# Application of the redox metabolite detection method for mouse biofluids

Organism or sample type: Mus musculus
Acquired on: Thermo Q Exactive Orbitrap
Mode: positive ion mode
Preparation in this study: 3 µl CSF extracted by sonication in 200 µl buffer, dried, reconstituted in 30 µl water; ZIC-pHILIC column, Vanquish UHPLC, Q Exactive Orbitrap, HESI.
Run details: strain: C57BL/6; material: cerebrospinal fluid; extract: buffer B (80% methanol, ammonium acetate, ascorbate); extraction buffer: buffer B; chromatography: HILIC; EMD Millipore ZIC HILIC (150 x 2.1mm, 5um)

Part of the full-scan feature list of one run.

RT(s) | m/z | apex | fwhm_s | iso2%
168 | 151.096 | 1.4e6 | 8 | -
168 | 216.050 | 8.8e4 | 18 | -
170 | 281.104 | 4.3e5 | 17 | -
170 | 125.071 | 3.1e5 | 17 | -
170 | 170.045 | 1.9e5 | 17 | -
170 | 283.102 | 1.4e5 | 17 | -
170 | 266.086 | 9.7e4 | 21 | -
170 | 256.073 | 9.2e4 | 21 | -
171 | 127.050 | 8.1e6 | 12 | 1
171 | 95.024 | 6.7e5 | 12 | -
171 | 113.034 | 5.3e5 | 12 | -
173 | 74.096 | 7.8e6 | 8 | -
173 | 151.096 | 1.7e6 | 8 | -
173 | 168.123 | 4.4e5 | 12 | -
174 | 171.076 | 1.5e6 | 12 | -
174 | 146.045 | 1.5e5 | 12 | -
174 | 155.118 | 1.5e5 | 17 | -
174 | 188.055 | 1.3e5 | 20 | -
174 | 197.128 | 9.4e4 | 15 | -
174 | 196.154 | 9.1e4 | 11 | -
176 | 267.206 | 1.0e5 | 20 | -
177 | 229.081 | 9.1e4 | 21 | -
179 | 159.029 | 3.2e5 | 15 | -
179 | 311.115 | 1.9e5 | 24 | -
180 | 202.992 | 1.2e5 | 14 | -
182 | 169.097 | 2.2e5 | 17 | -
185 | 157.061 | 1.3e6 | 14 | -
185 | 143.045 | 1.7e5 | 15 | -
185 | 415.042 | 1.1e5 | 24 | -
185 | 208.154 | 9.5e4 | 14 | -
186 | 144.982 | 8.6e5 | 18 | 45
186 | 137.071 | 1.5e5 | 18 | -
188 | 159.040 | 3.2e5 | 14 | -
188 | 191.066 | 3.1e5 | 17 | -
188 | 176.055 | 1.3e5 | 17 | -
189 | 155.081 | 1.3e6 | 15 | -
189 | 253.191 | 6.0e5 | 20 | -
189 | 201.087 | 1.3e5 | 38 | -
191 | 74.096 | 6.7e6 | 20 | -
191 | 90.055 | 3.4e5 | 15 | -
191 | 83.060 | 2.8e5 | 14 | -
191 | 341.126 | 8.5e4 | 15 | -
194 | 123.055 | 1.9e6 | 14 | -
195 | 172.060 | 9.1e4 | 18 | -
195 | 154.050 | 8.8e4 | 15 | -
198 | 120.065 | 4.5e5 | 15 | -
198 | 153.066 | 4.2e5 | 17 | -
198 | 234.097 | 3.6e5 | 23 | -
198 | 236.998 | 2.3e5 | 18 | -
198 | 141.102 | 1.6e5 | 15 | -
198 | 291.118 | 1.1e5 | 23 | -
198 | 178.122 | 1.1e5 | 97 | -
200 | 192.086 | 4.8e5 | 14 | -
200 | 165.013 | 1.6e5 | 17 | -
200 | 315.070 | 1.3e5 | 14 | -
200 | 451.006 | 9.2e4 | 14 | -
201 | 74.096 | 6.0e6 | 8 | -
205 | 141.066 | 2.7e5 | 17 | -
205 | 143.081 | 1.0e5 | 15 | -
209 | 121.040 | 3.0e6 | 9 | -
209 | 187.071 | 7.2e5 | 20 | -
209 | 260.076 | 9.2e4 | 26 | -
211 | 74.096 | 5.0e6 | 5 | -
211 | 139.050 | 2.3e6 | 17 | -
215 | 326.124 | 1.1e6 | 12 | -
215 | 353.159 | 7.4e5 | 12 | -
215 | 325.128 | 2.6e5 | 14 | -
215 | 309.098 | 1.9e5 | 11 | -
215 | 382.187 | 1.8e5 | 11 | -
215 | 458.129 | 1.7e5 | 15 | -
215 | 248.123 | 1.4e5 | 18 | -
215 | 457.133 | 1.0e5 | 12 | -
215 | 331.080 | 9.2e4 | 12 | -
217 | 74.096 | 5.6e6 | 26 | -
217 | 354.156 | 3.0e6 | 14 | 3
217 | 239.175 | 1.8e6 | 20 | -
217 | 343.130 | 5.5e5 | 12 | -
217 | 300.091 | 4.1e5 | 17 | -
217 | 272.060 | 2.9e5 | 15 | -
217 | 208.081 | 2.6e5 | 15 | -
217 | 277.015 | 2.2e5 | 15 | -
217 | 203.066 | 1.9e5 | 20 | -
217 | 342.133 | 1.3e5 | 11 | -
217 | 299.095 | 1.0e5 | 18 | -
217 | 430.098 | 1.0e5 | 14 | -
218 | 188.055 | 4.8e5 | 17 | -
218 | 169.061 | 2.0e5 | 18 | -
218 | 222.097 | 1.4e5 | 20 | -
220 | 127.086 | 1.2e6 | 8 | -
221 | 185.092 | 1.3e7 | 20 | -
221 | 230.987 | 2.7e5 | 17 | -
221 | 186.089 | 9.0e4 | 20 | -
223 | 207.074 | 1.6e6 | 17 | -
223 | 167.081 | 8.2e5 | 18 | -
223 | 149.071 | 2.5e5 | 17 | -
223 | 185.083 | 9.3e4 | 12 | -
226 | 113.071 | 1.4e7 | 17 | -
226 | 114.068 | 1.1e5 | 15 | -
227 | 127.086 | 2.0e6 | 14 | -
227 | 95.060 | 4.9e5 | 15 | -
